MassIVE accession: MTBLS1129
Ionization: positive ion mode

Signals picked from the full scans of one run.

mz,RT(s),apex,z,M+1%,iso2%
622.074,141,6.6e3,2,96,-
590.317,141,5.9e3,3,69,-
498.063,141,4.8e3,-,-,-
443.246,141,4.3e3,-,-,-
498.261,141,3.6e3,-,-,-
497.860,141,4.0e3,-,-,-
416.250,141,6.6e3,2,44,-
258.182,141,6.4e3,-,-,-
366.183,141,4.9e3,3,65,-
414.907,141,4.4e3,3,72,-
708.354,141,3.6e3,2,45,-
366.189,142,4.9e3,3,64,-
236.073,142,4.2e3,-,-,-
734.301,142,1.7e4,1,29,12
257.975,142,4.4e3,-,-,-
405.600,142,3.5e3,-,-,-
378.639,142,3.4e3,-,-,-
386.630,143,2.0e4,2,30,-
441.332,143,1.2e4,1,24,-
577.260,143,7.6e3,1,33,-
475.504,143,1.7e4,-,-,-
475.256,143,1.6e4,2,67,-
633.333,143,1.1e4,3,100,-
221.169,143,9.6e3,-,-,-
484.988,143,5.2e3,-,-,-
114.091,143,4.1e3,-,-,-
476.006,143,3.3e3,-,-,-
173.108,143,2.3e4,1,12,-
281.113,143,8.7e3,-,-,-
145.075,143,6.1e3,-,-,-
658.837,143,6.0e3,2,64,-
484.741,143,5.6e3,2,54,-
379.630,143,6.5e3,2,34,-
532.779,143,5.6e3,-,-,-
532.528,143,4.4e3,2,79,-
682.040,143,3.9e3,3,120,-
532.534,144,4.9e3,-,-,-
507.518,144,4.0e3,-,-,-
437.262,144,1.0e4,2,48,-
564.788,144,3.8e3,2,43,-
236.073,144,4.2e3,-,-,-
412.557,144,3.4e3,2,40,-
590.303,145,5.3e3,-,-,-
590.052,145,4.0e3,-,-,-
156.092,145,1.8e4,2,23,-
261.143,145,1.1e4,-,-,-
390.187,145,4.5e3,-,-,-
329.692,145,3.4e3,-,-,-
560.271,145,3.2e3,3,83,-
547.621,146,1.3e4,3,92,-
676.084,146,5.5e3,-,-,-
378.631,146,5.0e3,-,-,-
718.309,146,4.5e3,-,-,-
339.162,146,4.4e3,-,-,-
420.457,146,3.2e3,-,-,-
257.979,146,5.1e3,-,-,-
176.554,146,4.6e3,-,-,-
283.175,146,1.7e4,1,12,-
533.866,146,1.5e4,-,-,-
667.080,146,1.4e4,2,42,-
533.666,146,1.0e4,1,9,-
666.828,146,9.2e3,2,85,-
534.269,146,5.7e3,-,-,-
298.042,146,4.9e3,-,-,-
321.130,146,3.3e3,-,-,-
534.065,147,9.8e3,-,-,-
686.317,147,4.5e3,1,30,-
168.023,147,3.8e3,-,-,-
527.780,147,3.6e3,2,55,-
362.634,147,3.4e3,-,-,-
155.155,147,1.5e4,1,12,-
165.046,147,6.2e3,-,-,-
529.786,147,4.3e3,2,72,-
316.210,147,7.6e3,1,19,-
403.888,147,4.1e3,3,56,-
504.935,147,3.6e3,-,-,-
129.978,148,3.4e3,-,-,-
622.316,148,3.3e3,2,57,-
437.732,148,3.2e3,-,-,-
547.947,149,1.1e4,3,86,-
470.722,149,7.9e3,2,53,-
272.933,149,7.1e3,-,-,-
333.877,149,6.2e3,3,56,-
118.122,149,5.0e3,-,-,-
500.311,149,3.6e3,2,53,-
384.771,149,1.7e4,2,46,-
494.623,149,6.9e3,3,79,-
229.096,149,6.6e3,-,-,-
768.530,149,3.9e3,-,-,-
371.221,149,3.8e3,-,-,-
424.897,149,3.2e3,-,-,-
522.287,150,4.7e3,2,54,-
236.999,150,4.0e3,-,-,-
505.264,150,3.6e3,3,73,-
520.240,150,3.5e3,3,68,-
423.223,150,3.3e3,-,-,-
438.914,150,2.1e4,3,65,-
268.656,150,1.6e4,-,-,-
257.184,150,4.2e3,-,-,-
451.563,150,3.4e3,3,71,-
269.126,151,2.3e4,1,13,-
188.068,151,8.0e3,-,-,-
362.890,151,2.9e4,-,-,-
88.953,151,2.2e4,-,-,-
198.940,151,1.5e4,-,-,-
194.153,151,1.1e4,-,-,-
318.877,151,9.7e3,-,-,-
101.950,151,7.5e3,-,-,-
151.035,151,7.4e3,-,-,-
280.097,151,7.2e3,-,-,-
100.112,151,7.0e3,-,-,-
120.081,151,6.9e3,-,-,-
199.188,151,3.7e3,-,-,-
275.983,151,3.3e3,-,-,-
585.375,151,1.2e4,1,35,-
184.002,151,1.1e4,-,-,-
118.064,151,4.7e3,-,-,-
293.191,151,4.3e3,-,-,-
167.012,152,1.8e4,-,-,-
510.582,152,1.2e4,3,77,-
167.549,152,4.8e3,-,-,-
236.070,152,3.7e3,-,-,-
139.018,152,8.3e3,-,-,-
264.181,152,7.8e3,2,29,-
272.933,152,7.5e3,-,-,-
171.097,152,5.2e3,-,-,-
257.975,152,4.8e3,1,23,-
255.942,153,1.1e4,-,-,-
396.871,153,4.9e3,-,-,-
453.978,153,3.5e3,-,-,-
453.728,153,3.4e3,-,-,-
313.190,153,1.4e4,1,22,-
130.157,153,1.1e4,1,10,-
472.793,153,4.7e3,2,53,-
327.201,153,2.1e4,1,16,-
344.227,153,1.4e4,1,18,-
365.155,153,4.4e3,-,-,-
218.974,154,4.6e3,-,-,-
373.141,154,4.0e3,-,-,-
118.122,154,4.9e3,-,-,-
653.324,154,3.5e3,-,-,-
535.446,154,3.2e3,-,-,-
372.220,154,4.8e3,2,42,-
239.966,155,6.1e3,-,-,-
463.909,155,5.6e3,-,-,-
528.768,155,3.8e3,2,69,-
147.035,155,3.5e3,-,-,-
358.197,155,2.2e4,1,19,-
526.291,155,4.2e3,-,-,-
491.751,155,3.8e3,-,-,-
526.039,155,3.6e3,2,68,-
246.170,156,1.4e4,-,-,-
627.997,156,9.4e3,-,-,-
538.426,156,4.6e3,-,-,-
627.658,156,3.6e3,-,-,-
545.290,156,3.3e3,-,-,-
345.199,156,3.2e3,-,-,-
578.430,156,2.9e4,-,-,-
578.178,156,2.4e4,2,48,-
661.204,156,2.4e4,-,-,-
660.489,156,2.2e4,1,26,-
924.675,156,1.9e4,-,-,-
678.779,156,1.9e4,1,39,-
770.398,156,1.8e4,1,59,-
950.489,156,1.6e4,-,-,-
950.089,156,1.3e4,1,25,-
777.058,156,1.1e4,-,-,-
578.054,156,1.1e4,-,-,-
925.079,156,1.1e4,-,-,-
715.925,156,1.0e4,-,-,-
619.320,156,9.4e3,-,-,-
776.891,156,8.1e3,3,113,-
627.832,156,8.1e3,3,77,-
578.804,156,7.7e3,-,-,-
572.300,156,7.3e3,3,91,-
950.887,156,7.2e3,-,-,-
798.236,156,7.0e3,3,146,-
733.229,156,7.0e3,-,-,-
733.087,156,6.9e3,-,-,-
777.389,156,6.7e3,-,-,-
712.929,156,6.5e3,-,-,-
932.267,156,6.2e3,-,-,-
666.202,156,6.1e3,-,-,-
732.942,156,5.4e3,-,-,-
733.373,156,5.3e3,-,-,-
684.346,156,5.2e3,-,-,-
587.182,156,5.1e3,-,-,-
684.630,156,5.0e3,-,-,-
924.275,156,5.0e3,-,-,-
452.730,156,4.6e3,2,49,-
932.063,156,4.4e3,-,-,-
753.189,156,4.4e3,-,-,-
626.439,156,4.3e3,-,-,-
753.393,156,4.3e3,-,-,-
958.278,156,4.2e3,-,-,-
538.573,156,4.2e3,-,-,-
957.676,156,4.2e3,-,-,-
837.906,156,4.2e3,3,151,-
776.725,156,4.1e3,-,-,-
753.590,156,3.8e3,-,-,-
628.330,156,3.8e3,-,-,-
717.634,156,3.7e3,-,-,-
854.930,156,3.6e3,2,140,-
994.105,156,2.9e4,-,-,-
715.640,156,2.9e4,-,-,-
679.495,156,2.8e4,-,-,-
715.213,156,2.8e4,1,13,-
594.437,156,2.7e4,-,-,-
594.310,156,2.6e4,-,-,-
594.186,156,2.2e4,2,52,-
578.184,156,2.1e4,-,-,-
578.556,156,2.0e4,-,-,-
993.103,156,1.8e4,-,-,-
661.343,156,1.8e4,-,-,-
715.790,156,1.7e4,-,-,-
950.290,156,1.7e4,-,-,-
695.073,156,1.6e4,-,-,-
694.928,156,1.6e4,-,-,-
791.742,156,1.4e4,1,77,-
834.078,156,1.4e4,-,-,-
924.476,156,1.4e4,1,23,-
679.638,156,1.4e4,-,-,-
840.734,156,1.4e4,-,-,-
695.217,156,1.2e4,-,-,-
835.082,156,1.2e4,-,-,-
831.750,156,1.2e4,3,86,-
621.949,156,1.2e4,-,-,-
694.785,156,1.1e4,-,-,-
670.922,156,1.1e4,-,-,-
950.693,156,1.1e4,-,-,-
670.779,156,9.9e3,-,-,-
642.336,156,9.8e3,-,-,-
798.399,156,9.8e3,3,78,-
619.067,156,9.4e3,-,-,-
840.570,156,8.3e3,3,143,-
671.208,156,8.2e3,-,-,-
594.059,156,8.0e3,-,-,-
998.097,156,7.9e3,-,-,-
552.396,156,7.5e3,3,51,-
997.897,156,7.5e3,-,-,-
998.302,156,7.2e3,-,-,-
810.583,156,7.2e3,2,52,-
626.060,156,7.2e3,-,-,-
594.811,156,7.2e3,-,-,-
618.943,156,7.1e3,2,75,-
695.357,156,7.1e3,-,-,-
626.193,156,7.0e3,-,-,-
925.279,156,7.0e3,-,-,-
711.935,156,6.9e3,-,-,-
831.580,156,6.9e3,3,190,-
782.411,156,6.8e3,3,134,-
713.212,156,6.7e3,-,-,-
642.766,156,6.7e3,-,-,-
713.069,156,6.6e3,-,-,-
666.193,156,6.6e3,-,-,-
552.512,156,6.2e3,-,-,-
684.487,156,6.1e3,-,-,-
713.366,156,6.0e3,-,-,-
626.314,156,6.0e3,-,-,-
810.745,156,6.0e3,-,-,-
957.875,156,5.9e3,-,-,-
666.341,156,5.6e3,-,-,-
932.463,156,5.6e3,-,-,-
958.078,156,5.4e3,-,-,-
782.905,156,5.4e3,-,-,-
671.348,156,5.4e3,-,-,-
998.499,156,5.4e3,-,-,-
694.644,156,5.2e3,-,-,-
712.223,156,5.2e3,-,-,-
562.421,156,5.1e3,-,-,-
707.506,156,5.0e3,-,-,-
695.501,156,4.9e3,-,-,-
666.054,156,4.8e3,-,-,-
707.365,156,4.6e3,-,-,-
552.284,156,4.6e3,3,109,-
949.890,156,4.4e3,-,-,-
836.910,156,4.4e3,3,110,-
670.637,156,4.4e3,-,-,-
538.284,156,4.3e3,-,-,-
721.063,156,4.3e3,-,-,-
830.255,156,4.2e3,3,122,-
789.071,156,4.1e3,-,-,-
844.406,156,4.1e3,-,-,-
684.773,156,4.1e3,-,-,-
810.911,156,4.0e3,-,-,-
810.421,156,4.0e3,-,-,-
707.216,156,3.9e3,-,-,-
711.659,156,3.9e3,-,-,-
841.399,156,3.9e3,-,-,-
717.928,156,3.8e3,-,-,-
836.742,156,3.8e3,3,125,-
587.431,156,3.7e3,-,-,-
788.902,156,3.7e3,2,77,-
333.177,156,3.7e3,-,-,-
830.424,156,3.6e3,3,88,-
932.668,156,3.5e3,-,-,-
840.411,156,3.5e3,-,-,-
587.057,156,3.4e3,2,67,-
798.073,156,3.3e3,-,-,-
713.650,156,3.3e3,-,-,-
831.412,156,3.3e3,-,-,-
676.492,156,3.3e3,-,-,-
749.053,156,3.3e3,-,-,-
712.370,156,3.2e3,-,-,-
652.804,157,2.4e4,2,59,-
594.565,157,1.5e4,-,-,-
924.876,157,1.4e4,-,-,-
207.148,157,1.2e4,-,-,-
840.743,157,1.1e4,3,77,-
671.060,157,1.1e4,-,-,-
749.391,157,1.1e4,-,-,-
642.481,157,1.1e4,-,-,-
782.572,157,9.4e3,-,-,-
642.623,157,9.4e3,-,-,-
619.196,157,9.0e3,-,-,-
749.224,157,7.9e3,3,106,-
715.070,157,7.6e3,1,68,-
448.189,157,6.8e3,3,78,-
562.295,157,6.4e3,-,-,-
749.722,157,5.8e3,-,-,-
720.784,157,5.6e3,-,-,-
997.692,157,5.5e3,1,58,-
720.917,157,5.3e3,-,-,-
562.170,157,5.1e3,-,-,-
642.909,157,5.0e3,-,-,-
707.797,157,4.4e3,-,-,-
707.649,157,4.4e3,-,-,-
562.547,157,4.2e3,-,-,-
720.638,157,4.0e3,-,-,-
846.893,157,3.8e3,3,92,-
899.068,157,3.5e3,-,-,-
745.418,157,1.7e4,1,33,-
587.307,157,5.7e3,-,-,-
642.192,157,3.9e3,-,-,-
392.186,157,8.7e3,2,38,-
373.213,157,6.5e3,2,38,-
520.305,157,3.5e3,-,-,-
177.138,157,3.2e3,-,-,-
720.373,157,3.2e3,-,-,-
457.048,158,8.2e3,-,-,-
570.553,158,7.4e3,2,71,-
574.695,158,5.5e3,-,-,-
520.503,158,4.6e3,-,-,-
457.248,158,4.6e3,-,-,-
442.589,158,4.4e3,3,77,-
574.893,158,3.3e3,-,-,-
456.847,158,1.3e4,-,-,-
456.648,158,1.1e4,-,-,-
570.806,158,9.0e3,2,36,-
304.211,158,7.2e3,-,-,-
574.496,158,5.9e3,-,-,-
566.054,158,5.8e3,-,-,-
646.918,158,5.6e3,-,-,-
566.173,158,4.9e3,-,-,-
523.076,158,3.6e3,-,-,-
456.002,158,3.5e3,-,-,-
456.254,158,3.5e3,-,-,-
720.227,158,3.2e3,-,-,-
677.639,158,2.8e4,-,-,-
677.352,158,2.4e4,-,-,-
790.242,158,2.2e4,-,-,-
677.781,158,1.9e4,-,-,-
592.938,158,1.6e4,-,-,-
593.060,158,1.6e4,-,-,-
790.076,158,1.5e4,3,126,-
733.845,158,1.4e4,2,73,-
592.811,158,1.4e4,2,61,-
593.186,158,1.3e4,-,-,-
790.577,158,1.3e4,-,-,-
677.926,158,1.1e4,-,-,-
502.217,158,1.1e4,3,72,-
677.213,158,8.1e3,-,-,-
565.929,158,8.1e3,-,-,-
646.627,158,7.9e3,-,-,-
646.775,158,7.3e3,-,-,-
948.096,158,6.5e3,-,-,-
754.397,158,6.4e3,-,-,-
646.484,158,6.4e3,-,-,-
948.285,158,6.3e3,-,-,-
754.229,158,6.3e3,-,-,-
789.905,158,5.8e3,1,65,-
752.820,158,5.5e3,2,70,-
592.683,158,5.4e3,-,-,-
947.888,158,4.9e3,-,-,-
593.435,158,4.4e3,-,-,-
796.567,158,4.3e3,-,-,-
754.562,158,4.1e3,-,-,-
744.833,158,3.8e3,-,-,-
646.335,158,3.6e3,-,-,-
682.922,158,3.4e3,-,-,-
677.496,159,2.8e4,-,-,-
565.804,159,6.3e3,2,37,-
678.065,159,5.7e3,-,-,-
507.935,159,3.6e3,-,-,-
519.775,159,3.7e3,3,63,-
495.258,159,3.5e3,-,-,-
393.208,160,2.4e4,1,15,-
388.253,160,1.8e4,1,14,-
160.075,160,1.8e4,-,-,-
188.070,160,1.6e4,-,-,-
